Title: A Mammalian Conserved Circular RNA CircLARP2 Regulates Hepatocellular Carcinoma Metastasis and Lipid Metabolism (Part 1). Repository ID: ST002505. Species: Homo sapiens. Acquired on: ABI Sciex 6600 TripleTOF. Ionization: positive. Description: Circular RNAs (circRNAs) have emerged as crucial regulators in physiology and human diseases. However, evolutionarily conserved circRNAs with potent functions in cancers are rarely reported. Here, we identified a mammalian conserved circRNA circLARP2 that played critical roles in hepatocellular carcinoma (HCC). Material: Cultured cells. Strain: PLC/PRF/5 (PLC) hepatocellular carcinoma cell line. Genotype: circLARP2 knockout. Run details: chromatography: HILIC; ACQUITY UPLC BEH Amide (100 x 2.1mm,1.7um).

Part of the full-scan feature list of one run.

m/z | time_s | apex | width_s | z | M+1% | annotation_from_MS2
781.855 | 293 | 2.1e4 | 7 | 1 | 21 |
193.997 | 294 | 3.1e5 | 7 | 1 | 6 |
257.992 | 294 | 3.1e5 | 7 | 1 | 10 |
389.951 | 294 | 2.1e5 | 7 | 1 | 10 |
291.973 | 294 | 2.0e5 | 7 | 1 | 9 |
585.903 | 294 | 1.4e5 | 7 | 1 | 14 |
453.944 | 294 | 7.0e4 | 6 | 1 | 16 |
740.934 | 294 | 2.5e4 | 6 | 1 | 20 |
295.947 | 295 | 7.7e4 | 7 | - | - |
447.007 | 295 | 2.5e4 | 5 | 1 | 24 |
349.031 | 295 | 2.3e4 | 6 | - | - |
165.054 | 296 | 3.6e4 | 7 | 1 | 15 |
512.873 | 297 | 7.8e4 | 3 | 1 | 11 |
610.849 | 297 | 7.2e4 | 3 | 1 | 13 |
182.080 | 297 | 3.9e4 | 9 | - | - | Tyrosine, C9H11NO3 [M+H]+
340.054 | 297 | 3.6e4 | 4 | 1 | 14 |
136.074 | 297 | 2.7e4 | 8 | - | - | C8H10NO+
667.904 | 297 | 2.6e4 | 3 | 1 | 18 |
569.928 | 297 | 2.3e4 | 3 | - | - |
242.078 | 297 | 3.4e5 | 4 | 1 | 10 | C9H17KNO4+
316.919 | 297 | 2.5e5 | 3 | 1 | 6 |
183.005 | 297 | 1.2e5 | 4 | 1 | 6 |
414.894 | 297 | 7.6e4 | 3 | 1 | 10 |
594.875 | 297 | 6.0e4 | 3 | - | - |
398.920 | 297 | 4.2e4 | 4 | - | - |
596.871 | 297 | 2.2e4 | 3 | - | - |
204.122 | 298 | 3.4e5 | 4 | 1 | 9 | Acetylcarnitine, C9H17NO4 [M+H]+
218.942 | 298 | 3.1e5 | 4 | 1 | 4 |
480.923 | 298 | 9.3e4 | 4 | - | - |
578.900 | 298 | 8.5e4 | 2 | - | - |
496.899 | 298 | 6.8e4 | 3 | 1 | 11 |
358.002 | 298 | 3.9e4 | 3 | - | - |
178.023 | 298 | 3.1e4 | 4 | - | - |
660.904 | 298 | 2.5e4 | 2 | - | - |
580.897 | 298 | 2.2e4 | 3 | - | - |
482.921 | 298 | 2.0e4 | 3 | - | - |
300.946 | 299 | 2.4e5 | 3 | 1 | 6 |
464.951 | 299 | 1.4e5 | 4 | 1 | 10 |
562.928 | 299 | 1.2e5 | 2 | 1 | 12 |
628.953 | 299 | 5.9e4 | 5 | 1 | 17 |
382.948 | 299 | 5.5e4 | 3 | - | - |
644.929 | 299 | 3.9e4 | 3 | - | - |
342.028 | 299 | 3.9e4 | 4 | 1 | 10 |
726.930 | 299 | 2.7e4 | 2 | - | - |
604.011 | 299 | 2.2e4 | 2 | - | - |
284.971 | 300 | 5.2e5 | 4 | 1 | 6 |
202.969 | 300 | 2.6e5 | 4 | 1 | 4 |
546.953 | 300 | 1.9e5 | 3 | 1 | 12 |
366.973 | 300 | 7.5e4 | 4 | 1 | 9 |
226.104 | 300 | 7.4e4 | 5 | 1 | 11 | C9H17NNaO4+
710.956 | 300 | 4.7e4 | 4 | - | - |
167.030 | 300 | 4.6e4 | 4 | - | - |
120.965 | 300 | 4.4e4 | 4 | - | - |
162.049 | 300 | 3.8e4 | 5 | 1 | 8 |
792.958 | 300 | 3.3e4 | 4 | 1 | 21 |
588.033 | 300 | 2.6e4 | 4 | - | - |
530.980 | 300 | 4.3e5 | 4 | 1 | 11 |
448.977 | 300 | 2.7e5 | 4 | 1 | 11 |
612.981 | 300 | 1.5e5 | 4 | 1 | 13 |
694.984 | 300 | 1.2e5 | 4 | 1 | 16 |
776.988 | 300 | 7.6e4 | 4 | 1 | 18 |
226.044 | 300 | 3.9e4 | 6 | - | - |
874.960 | 300 | 2.8e4 | 3 | 1 | 25 |
308.106 | 300 | 2.6e4 | 4 | - | - |
490.057 | 300 | 2.2e4 | 6 | - | - |
265.110 | 301 | 1.5e5 | 5 | 1 | 16 | C12H17N4OS+
858.990 | 301 | 7.2e4 | 4 | 1 | 24 |
326.054 | 301 | 4.9e4 | 6 | 1 | 11 |
122.070 | 301 | 4.6e4 | 4 | 1 | 8 |
940.993 | 301 | 4.3e4 | 4 | 1 | 22 |
144.046 | 301 | 3.0e4 | 6 | - | - |
1022.995 | 301 | 2.8e4 | 4 | 1 | 29 |
390.050 | 301 | 2.2e4 | 6 | 1 | 25 |
572.060 | 302 | 3.8e4 | 7 | 1 | 17 |
340.011 | 302 | 2.5e4 | 6 | 1 | 12 |
586.019 | 302 | 2.3e4 | 5 | 1 | 24 |
205.068 | 302 | 2.0e4 | 10 | - | - |
160.034 | 304 | 2.0e5 | 5 | 1 | 6 |
324.039 | 304 | 3.8e5 | 5 | 1 | 10 |
570.048 | 304 | 2.9e5 | 5 | 1 | 16 |
652.051 | 304 | 1.2e5 | 5 | 1 | 21 |
734.050 | 304 | 9.1e4 | 5 | 1 | 19 |
816.053 | 304 | 6.5e4 | 6 | 1 | 25 |
898.058 | 304 | 5.8e4 | 5 | 1 | 29 |
379.082 | 304 | 3.5e4 | 4 | - | - |
406.041 | 304 | 3.5e4 | 5 | - | - |
980.062 | 304 | 3.0e4 | 6 | 1 | 33 |
625.089 | 304 | 2.8e4 | 3 | 1 | 19 |
1062.063 | 304 | 2.7e4 | 5 | 1 | 38 |
242.037 | 304 | 2.7e4 | 5 | - | - |
488.043 | 305 | 1.3e5 | 5 | 1 | 16 |
351.001 | 306 | 3.7e5 | 24 | 1 | 9 |
268.998 | 307 | 5.0e6 | 23 | - | - |
433.003 | 307 | 2.8e6 | 21 | 1 | 9 |
830.035 | 308 | 9.1e4 | 4 | 1 | 22 |
1076.046 | 308 | 3.3e4 | 4 | 1 | 28 |
795.522 | 308 | 3.3e4 | 4 | 1 | 19 |
1082.535 | 308 | 2.4e4 | 3 | 1 | 21 |
584.026 | 309 | 2.2e5 | 3 | 1 | 16 |
502.026 | 309 | 1.7e5 | 4 | 1 | 14 |
666.029 | 309 | 1.6e5 | 3 | 1 | 22 |
748.032 | 309 | 1.4e5 | 3 | 1 | 21 |
338.019 | 309 | 1.4e5 | 5 | 1 | 11 |
174.013 | 309 | 8.5e4 | 3 | 1 | 7 |
912.037 | 309 | 7.6e4 | 3 | 1 | 26 |
420.021 | 309 | 7.5e4 | 3 | 1 | 15 |
256.016 | 309 | 5.3e4 | 4 | - | - |
277.998 | 309 | 4.7e4 | 5 | - | - |
606.008 | 309 | 4.5e4 | 4 | 1 | 19 |
688.010 | 309 | 4.2e4 | 4 | 1 | 21 |
852.013 | 309 | 4.1e4 | 4 | 1 | 20 |
994.040 | 309 | 3.9e4 | 4 | 1 | 33 |
770.011 | 309 | 3.7e4 | 3 | 1 | 23 |
524.004 | 309 | 3.3e4 | 4 | - | - |
836.528 | 309 | 3.2e4 | 3 | 1 | 19 |
934.019 | 309 | 3.1e4 | 4 | 1 | 26 |
877.528 | 309 | 3.0e4 | 4 | 1 | 17 |
918.532 | 309 | 2.8e4 | 5 | 2 | 65 |
754.526 | 309 | 2.7e4 | 4 | - | - |
959.531 | 309 | 2.7e4 | 4 | 1 | 23 |
442.002 | 309 | 2.4e4 | 5 | - | - |
1016.019 | 309 | 2.3e4 | 4 | 1 | 29 |
1041.530 | 309 | 2.2e4 | 3 | 1 | 30 |
517.010 | 310 | 1.1e5 | 21 | 1 | 13 |
761.015 | 312 | 1.2e6 | 16 | 1 | 16 |
599.012 | 312 | 5.9e4 | 21 | - | - |
1048.525 | 312 | 5.3e4 | 13 | 1 | 17 |
1009.029 | 312 | 3.7e4 | 15 | 1 | 23 |
679.012 | 312 | 1.8e6 | 17 | 1 | 14 |
843.018 | 312 | 1.4e6 | 15 | - | - |
1116.697 | 312 | 2.1e4 | 8 | - | - |
515.007 | 313 | 5.3e6 | 19 | 1 | 10 |
926.024 | 313 | 1.5e5 | 16 | 1 | 25 |
1049.026 | 313 | 3.0e4 | 10 | - | - |
1131.027 | 313 | 2.2e4 | 13 | - | - |
188.999 | 313 | 2.1e4 | 24 | - | - |
597.010 | 314 | 2.0e6 | 19 | 1 | 12 |
772.994 | 314 | 3.0e4 | 16 | 1 | 14 |
608.987 | 314 | 2.2e4 | 7 | - | - |
936.999 | 314 | 2.1e4 | 15 | 1 | 28 |
1089.027 | 314 | 2.8e5 | 13 | - | - |
844.021 | 314 | 2.3e5 | 17 | 1 | 27 |
802.016 | 314 | 1.6e5 | 13 | 1 | 18 |
884.019 | 314 | 1.5e5 | 13 | 1 | 20 |
1048.024 | 314 | 1.0e5 | 13 | - | - |
1130.025 | 314 | 7.8e4 | 9 | - | - |
1007.527 | 314 | 5.8e4 | 11 | - | - |
843.517 | 314 | 5.7e4 | 13 | 1 | 15 |
1089.529 | 314 | 5.4e4 | 11 | 1 | 19 |
1130.528 | 314 | 4.6e4 | 11 | - | - |
761.513 | 314 | 3.8e4 | 13 | - | - |
967.023 | 314 | 3.6e4 | 10 | 1 | 13 |
720.514 | 314 | 3.1e4 | 13 | 1 | 12 |
638.009 | 314 | 2.7e4 | 14 | 1 | 13 |
620.971 | 314 | 2.4e4 | 7 | 1 | 24 |
884.520 | 315 | 7.0e4 | 13 | 1 | 16 |
925.021 | 315 | 7.5e5 | 15 | - | - |
1007.024 | 315 | 6.3e5 | 13 | 1 | 20 |
1171.029 | 315 | 1.7e5 | 13 | 1 | 32 |
802.515 | 315 | 7.0e4 | 13 | - | - |
1171.531 | 316 | 3.4e4 | 11 | 2 | 162 |
966.020 | 317 | 1.2e5 | 12 | - | - |
720.012 | 317 | 7.6e4 | 14 | - | - |
1090.029 | 317 | 6.6e4 | 15 | - | - |
966.524 | 317 | 6.3e4 | 13 | 1 | 18 |
925.522 | 317 | 5.7e4 | 13 | 1 | 23 |
895.998 | 317 | 2.8e4 | 15 | - | - |
763.017 | 317 | 5.1e4 | 18 | - | - |
813.994 | 318 | 2.5e4 | 16 | - | - |
270.001 | 318 | 2.2e5 | 24 | 1 | 25 |
186.995 | 319 | 2.3e6 | 24 | 1 | 4 |
104.991 | 319 | 3.7e5 | 26 | 1 | 3 |
731.991 | 322 | 3.0e4 | 16 | - | - |
649.988 | 322 | 2.6e4 | 18 | - | - |
567.993 | 324 | 3.7e4 | 10 | 2 | 36 |
608.985 | 324 | 2.7e4 | 10 | 2 | 41 |
567.985 | 324 | 3.5e4 | 18 | 2 | 38 |
690.992 | 324 | 2.8e4 | 17 | 1 | 14 |
608.992 | 324 | 2.7e4 | 8 | 2 | 41 |
784.974 | 325 | 8.7e4 | 12 | 1 | 17 |
948.979 | 325 | 7.1e4 | 11 | 1 | 24 |
1030.982 | 325 | 5.7e4 | 16 | 1 | 26 |
1112.985 | 325 | 4.2e4 | 17 | 1 | 31 |
866.978 | 325 | 7.3e4 | 12 | 1 | 25 |
538.966 | 326 | 8.4e4 | 11 | - | - |
526.984 | 326 | 2.1e4 | 12 | 2 | 32 |
620.968 | 327 | 8.7e4 | 10 | 1 | 14 |
702.972 | 327 | 8.4e4 | 9 | 1 | 20 |
292.958 | 327 | 1.0e5 | 9 | 1 | 7 |
456.963 | 328 | 5.6e4 | 11 | - | - |
284.970 | 328 | 4.3e4 | 13 | - | - |
202.969 | 328 | 2.7e4 | 11 | - | - |
374.961 | 329 | 4.3e4 | 11 | 1 | 9 |
226.987 | 329 | 3.4e4 | 11 | 1 | 6 |
265.110 | 329 | 2.2e4 | 17 | 1 | 13 |
128.953 | 330 | 8.9e4 | 9 | 1 | 2 |
298.024 | 332 | 1.4e5 | 2 | - | - |
321.984 | 332 | 2.4e4 | 2 | - | - |
327.050 | 332 | 1.3e5 | 4 | 1 | 8 |
660.136 | 332 | 2.2e4 | 3 | 1 | 18 |
356.076 | 333 | 4.0e5 | 4 | 1 | 8 |
134.018 | 333 | 1.9e5 | 5 | 1 | 3 |
245.048 | 333 | 8.3e4 | 4 | 1 | 7 |
578.134 | 333 | 7.1e4 | 3 | 1 | 17 |
689.165 | 333 | 6.7e4 | 3 | 1 | 21 |
256.978 | 333 | 3.9e4 | 4 | - | - |
372.050 | 333 | 2.8e4 | 3 | - | - |
234.997 | 333 | 2.3e4 | 3 | - | - |
467.106 | 334 | 7.8e4 | 3 | 1 | 14 |
285.040 | 334 | 4.7e4 | 4 | 1 | 7 |
335.093 | 334 | 4.5e4 | 5 | 1 | 13 |
620.156 | 334 | 2.7e4 | 3 | - | - |
396.069 | 334 | 2.2e4 | 4 | - | - |
287.069 | 335 | 9.8e4 | 6 | 1 | 8 |
509.126 | 335 | 3.3e4 | 3 | 1 | 17 |
440.119 | 335 | 5.0e4 | 4 | - | - |
329.090 | 336 | 1.8e5 | 5 | 1 | 11 |
482.138 | 336 | 1.1e5 | 5 | 1 | 16 |
635.191 | 336 | 4.7e4 | 4 | 1 | 27 |
460.159 | 336 | 3.4e4 | 4 | 1 | 22 |
132.076 | 337 | 1.8e6 | 6 | 1 | 4 | C4H10N3O2+
154.058 | 337 | 4.6e5 | 5 | 1 | 6 |
136.047 | 337 | 3.4e5 | 6 | 1 | 5 |
176.039 | 337 | 2.2e5 | 6 | 1 | 5 |
307.108 | 337 | 1.8e5 | 5 | 1 | 10 |
90.054 | 337 | 1.1e5 | 6 | 1 | 4 | C3H8NO2+
263.145 | 337 | 5.3e4 | 6 | 1 | 12 | C8H19N6O4+
438.176 | 337 | 3.9e4 | 5 | - | - |
788.241 | 337 | 2.7e4 | 4 | 1 | 35 |
345.063 | 337 | 2.4e4 | 5 | - | - |
192.014 | 337 | 2.1e4 | 7 | 1 | 6 |
498.115 | 337 | 2.0e4 | 5 | 1 | 18 |
285.125 | 337 | 8.7e4 | 5 | 1 | 13 |
170.032 | 337 | 3.0e4 | 8 | - | - |
128.953 | 340 | 2.3e4 | 4 | - | - |
184.093 | 341 | 5.8e4 | 5 | 1 | 8 |
162.112 | 343 | 1.9e6 | 5 | 1 | 7 | C7H16NO3+
118.060 | 343 | 2.6e4 | 5 | - | - | C3H8N3O2+
164.028 | 343 | 9.4e4 | 10 | - | - |
305.069 | 343 | 7.9e4 | 11 | - | - |
587.147 | 345 | 3.5e4 | 6 | 1 | 26 |
146.091 | 345 | 2.5e4 | 5 | - | - |
120.064 | 345 | 2.2e5 | 11 | 1 | 5 | C4H10NO3+
446.107 | 345 | 9.2e4 | 11 | - | - |
335.094 | 346 | 3.9e5 | 5 | 1 | 10 |
351.069 | 346 | 2.0e5 | 5 | 1 | 11 |
74.059 | 346 | 1.0e5 | 12 | 1 | 5 |
102.054 | 346 | 8.2e4 | 11 | 1 | 6 |
144.101 | 347 | 1.1e5 | 5 | 1 | 7 |
247.057 | 349 | 6.3e4 | 4 | 1 | 8 |
197.089 | 349 | 4.9e4 | 7 | 1 | 8 |
269.039 | 349 | 4.3e4 | 4 | 1 | 9 |
291.021 | 349 | 3.3e4 | 4 | 1 | 6 |
173.028 | 349 | 2.4e4 | 6 | 1 | 7 |
129.065 | 350 | 4.2e5 | 7 | 1 | 5 |
83.059 | 350 | 1.1e5 | 7 | 1 | 4 |
175.110 | 350 | 2.7e4 | 4 | - | - |
156.076 | 353 | 3.6e4 | 8 | - | - | C6H10N3O2+
184.073 | 353 | 2.8e4 | 9 | 1 | 6 |
261.143 | 354 | 4.1e4 | 5 | 1 | 13 |
148.042 | 354 | 3.7e4 | 7 | 1 | 6 | C5H10NO2S+
283.126 | 354 | 2.1e4 | 4 | 1 | 14 |
365.104 | 356 | 2.2e4 | 4 | 1 | 14 |
217.129 | 357 | 1.6e5 | 4 | 1 | 10 |
229.154 | 357 | 3.3e4 | 6 | 1 | 14 |
406.130 | 359 | 3.6e5 | 5 | 1 | 13 |
422.105 | 359 | 1.7e5 | 5 | 1 | 14 |
104.069 | 359 | 3.4e4 | 6 | 1 | 7 |
87.043 | 359 | 3.2e4 | 11 | 1 | 5 | C4H7O2+
241.154 | 362 | 8.7e4 | 5 | 1 | 11 |
261.144 | 362 | 2.7e4 | 5 | - | - |
231.170 | 363 | 5.7e4 | 4 | - | - |
146.116 | 366 | 1.6e6 | 6 | 1 | 6 |
422.103 | 369 | 5.6e4 | 3 | - | - |
365.103 | 369 | 2.1e4 | 3 | - | - |
285.154 | 370 | 4.3e4 | 4 | 1 | 15 |
170.092 | 370 | 4.3e4 | 5 | - | - |
483.106 | 370 | 3.3e4 | 3 | 1 | 20 |
171.087 | 370 | 3.1e4 | 3 | - | - |
467.133 | 370 | 2.8e4 | 3 | - | - |
279.100 | 370 | 6.6e4 | 4 | - | - |
297.069 | 371 | 2.2e4 | 2 | - | - |
160.133 | 372 | 2.1e5 | 5 | 1 | 10 |
553.165 | 373 | 9.6e4 | 8 | 1 | 21 | C16H40KN2O12P2+
537.193 | 374 | 8.2e5 | 8 | 1 | 17 | C16H40N2NaO12P2+
794.296 | 374 | 5.6e5 | 5 | 1 | 31 |
343.196 | 374 | 5.5e4 | 5 | 1 | 23 |
1051.393 | 374 | 4.7e4 | 4 | 1 | 45 |
665.743 | 374 | 3.3e4 | 5 | 2 | 49 |
258.110 | 374 | 8.9e6 | 6 | 1 | 7 |
515.210 | 374 | 1.1e6 | 4 | 1 | 17 | C16H41N2O12P2+
104.106 | 374 | 2.2e5 | 7 | 1 | 7 |
772.312 | 374 | 4.9e4 | 4 | 1 | 29 |
810.266 | 375 | 3.7e4 | 5 | 1 | 31 |
257.313 | 375 | 3.3e4 | 7 | - | - |
361.204 | 376 | 5.2e4 | 7 | - | - |
291.117 | 377 | 4.2e4 | 6 | 1 | 19 |
249.053 | 378 | 8.6e4 | 8 | 1 | 10 | C8H13N2O5S+
271.036 | 379 | 2.3e4 | 6 | 1 | 8 |
311.122 | 379 | 4.1e4 | 7 | 1 | 21 | Glutamyltyrosine, C14H18N2O6 [M+H]+
280.092 | 380 | 1.4e6 | 6 | 1 | 8 |
296.065 | 380 | 3.7e5 | 6 | 1 | 8 |
221.018 | 380 | 3.9e4 | 12 | 1 | 6 |
285.154 | 380 | 2.5e4 | 7 | - | - |
297.067 | 381 | 3.2e4 | 6 | - | - |
467.133 | 381 | 3.6e4 | 3 | 1 | 20 |
247.129 | 381 | 3.4e4 | 7 | 1 | 13 |
247.127 | 382 | 3.7e4 | 5 | 1 | 12 |
203.052 | 383 | 3.2e5 | 4 | 1 | 7 |
198.083 | 383 | 3.1e4 | 5 | 1 | 6 |
178.058 | 383 | 6.7e4 | 6 | 1 | 8 |
178.056 | 384 | 7.8e4 | 6 | 1 | 7 |
517.127 | 384 | 5.2e4 | 4 | 1 | 15 |
260.025 | 384 | 3.0e4 | 5 | - | - |
170.092 | 385 | 1.1e5 | 15 | 1 | 8 |
124.086 | 385 | 3.0e4 | 17 | 1 | 8 | C6H10N3+
238.044 | 386 | 1.4e5 | 4 | 1 | 6 |
216.063 | 386 | 1.2e5 | 6 | 1 | 6 |
734.100 | 386 | 7.9e4 | 4 | 1 | 17 |
971.138 | 386 | 6.7e4 | 4 | 1 | 21 |
497.061 | 386 | 4.3e4 | 4 | 1 | 11 |
750.072 | 386 | 2.8e4 | 4 | 1 | 18 |
987.110 | 386 | 2.7e4 | 4 | 1 | 23 |
254.017 | 386 | 2.5e4 | 4 | - | - |
195.003 | 386 | 2.4e4 | 6 | - | - |
198.052 | 386 | 3.0e4 | 4 | 1 | 7 |
405.207 | 386 | 2.6e4 | 4 | 1 | 19 |
341.144 | 387 | 2.0e4 | 6 | 1 | 21 |
365.104 | 389 | 5.9e4 | 5 | 1 | 12 |
636.082 | 390 | 6.7e4 | 4 | 1 | 19 |
381.078 | 390 | 3.1e4 | 5 | 1 | 13 |
361.182 | 392 | 5.7e4 | 5 | 1 | 14 | C13H25N6O6+
212.052 | 395 | 3.0e4 | 4 | - | - |
190.070 | 395 | 2.4e4 | 4 | 1 | 8 | N-acetyl-dl-glutamic acid, C7H11NO5 [M+H]+
83.060 | 400 | 2.3e4 | 9 | - | - |
156.076 | 401 | 7.3e5 | 6 | 1 | 6 |
148.059 | 401 | 5.1e5 | 5 | 1 | 5 |
110.070 | 401 | 4.6e5 | 6 | 1 | 5 | C5H8N3+
130.049 | 401 | 3.5e5 | 4 | 1 | 4 |
84.043 | 401 | 1.9e5 | 5 | 1 | 4 |
102.054 | 401 | 6.0e4 | 5 | 1 | 5 |
198.036 | 401 | 2.9e4 | 4 | 1 | 8 |
134.044 | 402 | 2.4e4 | 5 | - | - |
255.058 | 402 | 2.3e4 | 4 | - | - |
429.154 | 403 | 2.1e4 | 4 | 1 | 19 |
409.135 | 405 | 5.1e4 | 4 | 1 | 17 |
425.106 | 405 | 4.5e4 | 4 | 1 | 14 | C13H27KN2O9P+
666.129 | 409 | 5.6e4 | 5 | 1 | 28 |
688.111 | 409 | 2.1e4 | 5 | 1 | 25 |
219.097 | 412 | 6.5e4 | 6 | 1 | 9 |
229.118 | 412 | 2.2e4 | 7 | 1 | 14 |
162.076 | 412 | 2.1e4 | 5 | 1 | 9 |
355.073 | 416 | 4.5e4 | 5 | - | - |
227.113 | 416 | 2.6e4 | 9 | 1 | 10 | Carnosine, C9H14N4O3 [M+H]+
568.183 | 421 | 1.9e5 | 5 | 1 | 19 |
584.158 | 421 | 4.6e4 | 5 | 1 | 21 |
249.107 | 422 | 5.3e4 | 6 | 1 | 12 |
205.081 | 426 | 7.2e4 | 6 | 1 | 8 | Glutamylglycine, C7H12N2O5 [M+H]+
245.112 | 428 | 2.1e5 | 5 | 1 | 10 |
584.155 | 428 | 2.4e4 | 5 | 1 | 19 |
231.097 | 432 | 5.4e4 | 7 | 1 | 10 |
345.105 | 436 | 2.6e4 | 5 | 1 | 17 |
664.114 | 437 | 1.1e6 | 4 | 1 | 20 |
542.067 | 437 | 2.8e5 | 5 | 1 | 16 |
524.056 | 437 | 1.7e5 | 4 | 1 | 16 |
332.562 | 437 | 1.5e5 | 7 | 2 | 23 |
123.054 | 437 | 9.3e4 | 6 | - | - |
428.034 | 437 | 3.7e4 | 6 | 1 | 13 |
564.046 | 437 | 2.6e4 | 5 | 1 | 19 |
262.102 | 439 | 3.6e4 | 5 | 1 | 15 |
608.087 | 440 | 3.0e5 | 5 | 1 | 15 |
204.085 | 441 | 5.2e5 | 5 | 1 | 8 | C8H14NO5+
186.075 | 441 | 4.7e5 | 4 | 1 | 7 | C8H12NO4+
138.054 | 441 | 3.8e5 | 4 | 1 | 7 |
335.073 | 441 | 2.7e5 | 4 | 1 | 8 | C9H20O11P+
168.065 | 441 | 1.4e5 | 4 | 1 | 9 | C8H10NO3+
405.007 | 441 | 5.5e4 | 4 | 1 | 11 | C9H15N2O12P2+
371.143 | 441 | 3.2e4 | 4 | 1 | 19 |
630.068 | 441 | 3.1e4 | 6 | 1 | 20 |
96.043 | 441 | 2.8e4 | 5 | 1 | 5 |
407.165 | 442 | 3.7e5 | 5 | 1 | 15 |
144.065 | 442 | 1.5e5 | 4 | 1 | 6 |
426.989 | 442 | 5.1e4 | 7 | 1 | 8 |
126.054 | 442 | 4.7e4 | 5 | 1 | 6 |
489.114 | 444 | 6.6e4 | 4 | 1 | 10 | Citicoline, C14H27N4O11P2 [M]+
490.224 | 445 | 3.8e4 | 5 | 1 | 25 |
343.232 | 445 | 2.1e4 | 8 | 1 | 21 |
156.076 | 447 | 1.4e5 | 9 | - | - |
110.070 | 447 | 8.4e4 | 9 | - | - | C5H8N3+
324.059 | 451 | 7.7e4 | 4 | - | - |
615.152 | 451 | 3.1e4 | 3 | 1 | 18 |
346.041 | 451 | 2.8e4 | 5 | 1 | 11 |
112.050 | 451 | 2.3e4 | 4 | - | - |
348.070 | 452 | 4.4e5 | 14 | 1 | 9 |
405.009 | 453 | 2.3e5 | 5 | 1 | 9 |
584.088 | 453 | 6.2e4 | 4 | 1 | 12 | Uridine diphosphate glucose, C15H24N2O17P2 [M+NH4]+
422.033 | 454 | 4.1e4 | 7 | - | - |
247.093 | 454 | 3.3e4 | 6 | 1 | 14 |
616.041 | 454 | 2.3e4 | 6 | 1 | 19 |
212.042 | 454 | 1.8e6 | 6 | 1 | 5 |
